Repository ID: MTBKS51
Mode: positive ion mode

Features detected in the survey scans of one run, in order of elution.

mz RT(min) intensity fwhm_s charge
453.042 2.82 1.1e2 2 -
220.080 2.82 4.1e1 2 -
186.955 2.83 6.4e1 48 -
441.977 2.91 1.3e2 3 -
362.026 2.91 1.1e2 3 -
482.994 2.91 5.8e1 3 -
719.107 2.91 3.7e1 4 -
440.976 2.92 4.7e1 3 -
437.143 2.94 9.9e1 2 1
130.006 2.94 3.5e1 3 -
434.001 2.97 7.3e1 2 -
284.990 2.97 6.5e1 3 -
244.972 2.97 4.8e1 3 -
239.141 3.01 3.8e1 4 -
130.064 3.02 6.4e1 3 -
298.090 3.05 9.0e1 2 -
130.966 3.05 8.9e1 62 -
471.182 3.05 3.5e1 5 -
395.007 3.06 8.3e1 4 -
180.048 3.06 7.4e1 3 -
162.042 3.06 5.4e1 4 -
160.077 3.06 4.3e1 3 -
446.001 3.07 8.6e1 4 -
324.085 3.07 8.2e1 3 -
102.014 3.07 4.6e1 16 -
111.019 3.07 4.6e1 38 -
474.962 3.07 4.2e1 3 -
132.046 3.07 3.7e1 3 -
196.046 3.08 3.5e1 4 -
158.001 3.10 1.1e2 56 -
182.971 3.13 3.6e1 2 -
128.951 3.15 7.4e1 62 -
608.162 3.20 6.5e1 4 -
130.006 3.25 4.4e1 8 -
186.954 3.26 7.6e1 6 -
405.083 3.26 3.5e1 4 -
130.965 3.29 9.6e1 4 -
130.008 3.29 4.6e1 6 -
393.058 3.32 9.4e1 4 -
504.967 3.32 8.3e1 2 -
